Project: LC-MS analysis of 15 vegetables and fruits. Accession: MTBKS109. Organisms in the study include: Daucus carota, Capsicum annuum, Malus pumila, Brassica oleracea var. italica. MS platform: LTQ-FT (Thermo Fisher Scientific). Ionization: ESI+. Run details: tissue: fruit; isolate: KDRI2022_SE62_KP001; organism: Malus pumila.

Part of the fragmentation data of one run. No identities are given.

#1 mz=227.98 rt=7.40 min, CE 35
#m/e  Intensity
186.84  1.00
209.13  0.02
210.07  0.02

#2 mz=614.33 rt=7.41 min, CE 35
#m/e  Intensity
265.88  0.17
305.56  0.08
306.64  0.31
309.23  0.17
315.70  0.12
323.27  0.17
340.98  0.32
356.14  0.56
467.39  0.14
471.84  0.40
484.68  1.00
489.87  0.10
522.59  0.12
525.52  0.45
537.88  0.38
558.33  0.46
569.82  0.13
572.69  0.12
577.84  0.25
583.84  0.21
585.91  0.45
589.23  0.08
596.01  0.28
596.77  0.68
604.98  0.10

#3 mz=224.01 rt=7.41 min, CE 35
#m/e  Intensity
135.83  0.01
163.05  0.01
178.12  0.03
180.16  0.02
181.03  0.01
182.88  1.00
196.08  0.03
200.89  0.08
205.45  0.02
206.14  0.08
207.11  0.19
208.01  0.22
210.02  0.04

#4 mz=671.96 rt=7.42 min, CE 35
#m/e  Intensity
419.15  0.48
527.24  0.82
567.03  0.96
609.75  0.11
646.44  0.20
653.74  1.00
655.37  0.81

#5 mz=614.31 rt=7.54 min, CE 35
#m/e  Intensity
307.30  0.33
308.49  0.12
326.09  0.27
494.06  0.14
529.59  0.74
540.94  0.73
548.84  0.41
553.97  0.44
568.59  0.23
573.10  0.65
587.12  0.17
596.37  0.15
598.32  0.19
599.68  1.00

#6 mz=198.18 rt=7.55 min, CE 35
#m/e  Intensity
66.82  0.12
68.93  0.48
70.86  0.09
71.86  0.15
78.92  0.16
80.85  0.50
82.84  0.71
85.03  0.11
85.92  0.08
92.91  0.36
94.93  0.56
96.90  1.00
99.97  0.23
107.00  0.52
108.97  0.11
109.99  0.06
110.95  0.34
114.07  0.24
121.05  0.43
124.99  0.21
127.97  0.31
135.11  0.11
142.03  0.09
155.99  0.14
156.86  0.09
163.14  0.11
180.05  0.24
181.14  0.06

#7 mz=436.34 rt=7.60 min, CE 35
#m/e  Intensity
149.00  0.04
260.25  0.01
375.19  0.01
390.52  0.30
391.19  1.00
394.87  0.01
404.74  0.01
412.10  0.02

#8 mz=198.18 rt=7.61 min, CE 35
#m/e  Intensity
66.83  0.12
68.89  0.37
71.92  0.20
78.96  0.22
80.92  0.44
82.91  1.00
85.82  0.15
92.93  0.44
94.97  0.51
96.96  0.94
100.01  0.27
106.96  0.50
108.98  0.11
110.82  0.50
114.03  0.26
121.05  0.37
123.97  0.11
125.06  0.18
128.00  0.24
135.03  0.13
137.98  0.08
139.00  0.08
142.15  0.08
156.04  0.11
156.97  0.25
163.07  0.16
180.09  0.20
181.14  0.08

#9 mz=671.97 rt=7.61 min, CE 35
#m/e  Intensity
315.04  0.09
524.77  0.15
566.86  1.00
569.86  0.44
592.95  0.26
600.56  0.51
609.83  0.11
615.95  0.49
623.79  0.39
653.86  0.29

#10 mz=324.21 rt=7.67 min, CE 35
#m/e  Intensity
212.11  0.03
268.14  1.00

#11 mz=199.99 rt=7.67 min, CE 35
#m/e  Intensity
71.84  0.01
158.80  1.00
181.90  0.03

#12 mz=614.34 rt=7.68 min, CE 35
#m/e  Intensity
307.60  0.15
349.07  0.54
466.61  0.21
471.75  0.72
515.90  0.15
524.89  0.35
566.30  0.36
574.30  0.12
590.88  1.00
597.03  0.61

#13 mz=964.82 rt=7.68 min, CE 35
#m/e  Intensity
883.51  0.24
885.61  1.00

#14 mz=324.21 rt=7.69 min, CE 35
#m/e  Intensity
144.98  0.02
162.76  0.02
212.09  0.03
213.04  0.02
253.01  0.02
259.01  0.02
268.17  0.66
269.19  1.00
271.07  0.02
283.60  0.02
288.28  0.03
288.99  0.12
306.96  0.03

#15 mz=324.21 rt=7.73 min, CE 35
#m/e  Intensity
212.10  0.04
268.13  1.00
279.09  0.01

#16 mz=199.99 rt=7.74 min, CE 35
#m/e  Intensity
82.98  0.01
83.94  0.01
96.04  0.01
98.03  0.01
121.89  0.01
158.84  1.00
176.70  0.02
181.77  0.02

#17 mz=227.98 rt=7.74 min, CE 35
#m/e  Intensity
186.85  1.00
191.17  0.01
204.94  0.02
209.72  0.02

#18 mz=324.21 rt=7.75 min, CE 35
#m/e  Intensity
144.83  0.01
162.73  0.01
198.96  0.01
212.08  0.01
213.11  0.02
217.13  0.01
258.99  0.01
268.14  0.57
269.14  1.00
271.04  0.05
280.09  0.01
283.91  0.01
288.87  0.15
307.08  0.05

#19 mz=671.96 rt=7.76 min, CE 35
#m/e  Intensity
520.52  0.19
523.20  0.11
523.84  0.10
557.36  1.00
567.44  0.82
649.97  0.40
653.67  0.57

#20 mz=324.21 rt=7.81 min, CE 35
#m/e  Intensity
212.14  0.03
268.15  1.00

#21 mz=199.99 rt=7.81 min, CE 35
#m/e  Intensity
83.91  0.01
97.98  0.01
108.05  0.01
158.84  1.00
176.73  0.01
181.23  0.01
182.04  0.02

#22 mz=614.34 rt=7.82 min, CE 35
#m/e  Intensity
305.34  0.39
307.31  0.34
324.98  0.24
355.98  0.44
508.89  0.67
552.02  0.26
572.95  0.35
594.72  0.45
596.77  0.11
598.51  1.00

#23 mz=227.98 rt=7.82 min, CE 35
#m/e  Intensity
186.87  1.00
191.09  0.01
209.08  0.01
210.02  0.02

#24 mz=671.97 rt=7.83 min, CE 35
#m/e  Intensity
265.86  0.06
426.21  0.35
497.44  0.22
523.27  0.31
540.97  0.05
567.40  0.17
592.73  0.20
630.95  0.05
653.15  0.39
654.98  0.57
662.84  1.00

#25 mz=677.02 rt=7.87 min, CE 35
#m/e  Intensity
327.35  0.12
418.82  0.07
483.13  0.57
568.10  0.10
630.73  0.28
641.47  1.00
658.20  0.10

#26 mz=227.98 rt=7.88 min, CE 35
#m/e  Intensity
186.95  1.00
204.25  0.01
209.06  0.01
210.13  0.04

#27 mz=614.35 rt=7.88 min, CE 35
#m/e  Intensity
307.11  0.25
349.46  0.24
381.53  0.26
487.80  0.42
498.54  0.38
508.28  0.55
550.54  0.20
552.75  0.60
557.96  0.35
561.93  0.77
567.84  0.25
570.32  1.00

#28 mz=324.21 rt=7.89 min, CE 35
#m/e  Intensity
162.61  0.01
198.98  0.01
212.07  0.02
213.05  0.03
253.00  0.01
258.91  0.03
268.14  0.62
269.15  1.00
271.01  0.04
284.05  0.01
288.28  0.04
288.94  0.10
307.26  0.04

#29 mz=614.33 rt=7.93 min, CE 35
#m/e  Intensity
287.03  0.13
305.51  0.19
307.29  0.24
459.20  0.14
517.97  0.26
534.72  0.06
536.49  0.27
537.79  0.15
543.36  0.31
553.87  0.08
572.56  0.15
593.86  0.92
595.55  1.00
596.21  0.29
597.36  0.44
599.73  0.18

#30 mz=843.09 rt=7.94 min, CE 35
#m/e  Intensity
762.82  1.00
785.61  0.79
799.57  0.19
814.52  0.71

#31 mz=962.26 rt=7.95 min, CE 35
#m/e  Intensity
581.37  1.00
889.63  0.89
891.58  0.52
947.06  0.77

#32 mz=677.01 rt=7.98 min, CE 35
#m/e  Intensity
321.04  0.63
416.93  0.44
576.77  1.00
604.02  0.32
630.42  0.52
635.62  0.46

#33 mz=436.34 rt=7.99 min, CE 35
#m/e  Intensity
148.92  0.03
245.10  0.01
260.76  0.01
278.85  0.02
390.95  1.00
418.16  0.01

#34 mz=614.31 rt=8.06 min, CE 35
#m/e  Intensity
286.58  0.17
307.38  0.13
568.80  0.91
572.79  0.54
573.83  0.49
591.05  0.34
595.90  0.21
596.56  1.00

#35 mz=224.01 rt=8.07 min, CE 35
#m/e  Intensity
110.09  0.02
112.77  0.01
126.08  0.02
136.03  0.01
145.80  0.01
152.01  0.01
153.18  0.03
162.07  0.01
164.71  0.05
165.47  0.02
177.07  0.02
177.96  0.02
179.95  0.04
181.08  0.01
182.83  1.00
193.54  0.03
196.07  0.03
200.75  0.11
203.07  0.03
204.86  0.01
206.03  0.11
207.08  0.30
207.96  0.43
209.01  0.02
209.92  0.04
212.61  0.01
222.04  0.02

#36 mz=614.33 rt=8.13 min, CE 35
#m/e  Intensity
221.28  0.16
297.29  0.08
307.55  0.70
411.24  0.46
458.06  0.42
482.34  0.19
533.74  0.37
567.69  0.21
572.72  0.14
577.74  0.88
583.24  1.00
596.00  0.08
598.23  0.59
602.51  0.40
605.35  0.67
606.91  0.52
614.70  0.71

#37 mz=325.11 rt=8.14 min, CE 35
#m/e  Intensity
211.99  0.03
268.16  1.00
269.21  0.21
289.10  0.02
307.08  0.01

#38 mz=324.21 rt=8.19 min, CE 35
#m/e  Intensity
212.07  0.03
268.15  1.00
279.06  0.01

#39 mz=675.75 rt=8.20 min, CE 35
#m/e  Intensity
309.17  0.06
388.20  0.42
397.41  0.21
399.25  0.53
421.13  0.17
495.13  0.26
578.63  0.25
609.40  0.19
628.82  0.58
639.86  0.18
645.19  0.48
657.41  1.00
658.20  0.93

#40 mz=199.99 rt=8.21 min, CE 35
#m/e  Intensity
82.93  0.01
95.93  0.01
96.99  0.01
121.97  0.02
158.82  1.00
182.04  0.03

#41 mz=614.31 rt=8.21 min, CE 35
#m/e  Intensity
215.21  0.16
259.21  0.35
307.48  0.32
308.18  0.25
309.04  0.57
579.10  0.81
586.52  0.57
594.79  1.00
595.85  0.29
597.21  0.23
598.27  0.12
614.48  0.30

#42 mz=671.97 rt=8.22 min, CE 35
#m/e  Intensity
313.13  0.15
419.36  0.27
463.51  0.20
567.11  0.14
601.36  0.14
630.15  0.73
637.31  0.95
643.13  0.23
649.15  1.00
653.29  0.23
654.33  0.15
655.55  0.09

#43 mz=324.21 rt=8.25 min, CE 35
#m/e  Intensity
212.10  0.03
268.16  1.00

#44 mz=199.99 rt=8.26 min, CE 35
#m/e  Intensity
80.94  0.01
82.83  0.01
83.89  0.01
97.02  0.01
97.96  0.01
107.94  0.01
121.93  0.01
158.82  1.00
176.78  0.02
181.98  0.03

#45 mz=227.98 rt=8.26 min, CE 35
#m/e  Intensity
186.91  1.00
191.02  0.01
209.29  0.01
210.01  0.03

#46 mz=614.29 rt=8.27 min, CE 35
#m/e  Intensity
251.12  0.98
286.98  0.45
342.18  0.31
463.49  1.00
546.85  0.62
548.68  0.10
571.09  0.53
573.04  0.86
580.78  0.59
590.22  0.62
593.37  0.40
596.58  0.72
598.26  0.60

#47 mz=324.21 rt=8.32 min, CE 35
#m/e  Intensity
212.05  0.03
268.12  1.00
279.02  0.01

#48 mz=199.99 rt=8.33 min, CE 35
#m/e  Intensity
82.95  0.02
96.03  0.01
97.99  0.01
158.82  1.00
181.16  0.01
181.98  0.03

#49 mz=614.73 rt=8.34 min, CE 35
#m/e  Intensity
177.11  0.29
330.22  0.33
530.74  0.13
534.90  0.10
557.24  0.45
571.90  0.13
582.82  0.17
585.14  0.42
593.84  0.79
596.28  0.26
596.92  1.00
600.27  0.06
614.88  0.40

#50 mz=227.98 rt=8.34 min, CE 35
#m/e  Intensity
168.90  0.01
186.93  1.00
199.14  0.01
204.70  0.01
209.10  0.01
210.03  0.03

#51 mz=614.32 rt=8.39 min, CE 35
#m/e  Intensity
455.80  0.29
492.33  1.00
509.42  0.24
533.78  0.85
563.62  0.11
567.63  0.26
573.76  0.11
575.22  0.89
595.44  0.13
596.68  0.26
599.45  0.27
606.43  0.30
614.50  0.07
